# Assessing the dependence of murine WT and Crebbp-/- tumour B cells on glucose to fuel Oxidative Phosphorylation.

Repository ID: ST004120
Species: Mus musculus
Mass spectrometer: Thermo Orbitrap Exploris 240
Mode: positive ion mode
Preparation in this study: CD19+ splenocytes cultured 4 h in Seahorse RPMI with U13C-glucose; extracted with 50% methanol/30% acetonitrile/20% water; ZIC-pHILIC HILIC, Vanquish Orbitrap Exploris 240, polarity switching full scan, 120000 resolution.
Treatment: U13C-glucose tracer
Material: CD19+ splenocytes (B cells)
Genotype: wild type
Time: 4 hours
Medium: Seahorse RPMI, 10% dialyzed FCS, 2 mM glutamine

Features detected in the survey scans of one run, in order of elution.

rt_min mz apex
7.24 300.645 6.3e4
7.24 602.112 4.3e4
7.26 383.205 9.5e4
7.26 436.126 7.2e4
7.26 234.085 6.5e4
7.26 280.092 6.2e4
7.26 420.161 5.8e4
7.26 324.110 5.1e4
7.28 126.022 8.9e5
7.28 405.199 3.8e5
7.28 193.095 1.3e5
7.28 191.103 1.1e5
7.28 172.133 1.0e5
7.28 592.162 8.7e4
7.28 402.129 6.4e4
7.28 252.049 5.4e4
7.28 406.189 4.6e4
7.28 184.097 4.6e4
7.29 120.066 7.9e5
7.29 570.180 4.6e5
7.29 572.175 6.7e4
7.29 507.672 5.3e4
7.29 472.209 5.0e4
7.29 105.068 4.9e4
7.29 207.065 4.4e4
7.29 179.064 4.4e4
7.31 359.092 1.8e5
7.31 381.074 1.2e5
7.31 695.195 9.7e4
7.31 261.160 6.9e4
7.31 175.133 4.7e4
7.32 148.004 4.7e5
7.32 382.201 4.5e5
7.32 169.986 2.4e5
7.32 574.095 1.3e5
7.32 486.102 9.4e4
7.32 176.092 8.4e4
7.32 500.071 8.3e4
7.32 506.088 8.3e4
7.32 524.135 8.3e4
7.32 579.112 7.8e4
7.32 673.213 6.1e4
7.32 485.109 5.1e4
7.32 313.047 5.0e4
7.34 462.125 2.4e5
7.34 609.122 2.1e5
7.34 144.982 1.5e5
7.34 349.118 1.1e5
7.34 481.098 6.0e4
7.35 753.606 9.1e4
7.35 589.135 8.6e4
7.35 796.644 7.5e4
7.35 588.142 6.8e4
7.35 735.138 6.3e4
7.35 89.071 4.7e4
7.37 691.099 1.1e5
7.37 127.020 8.2e4
7.37 629.591 6.0e4
7.37 249.123 5.0e4
7.37 223.116 4.9e4
7.37 316.285 4.7e4
7.37 586.056 4.4e4
7.38 773.078 7.9e5
7.38 395.025 1.3e5
7.38 525.043 1.0e5
7.38 174.087 9.4e4
7.38 854.195 8.1e4
7.38 762.086 8.0e4
7.38 438.061 7.4e4
7.38 243.134 5.9e4
7.38 731.658 4.9e4
7.40 161.107 9.8e5
7.40 86.060 6.7e5
7.40 648.063 3.8e5
7.40 775.073 2.4e5
7.40 697.101 2.2e5
7.40 811.159 1.1e5
7.40 813.636 8.3e4
7.40 393.078 8.2e4
7.40 708.093 7.9e4
7.40 146.980 7.5e4
7.40 650.059 6.3e4
7.40 133.063 5.9e4
7.40 239.149 5.6e4
7.40 332.517 5.5e4
7.40 705.615 4.9e4
7.40 629.079 4.9e4
7.40 414.007 4.4e4
7.40 172.152 4.4e4
7.41 175.123 5.5e5
7.41 876.110 2.7e5
7.41 337.110 2.2e5
7.41 768.122 1.7e5
7.41 127.021 1.3e5
7.41 893.137 1.2e5
7.41 108.011 1.0e5
7.41 770.600 9.0e4
7.41 119.070 7.7e4
7.41 643.107 7.6e4
7.41 768.623 7.5e4
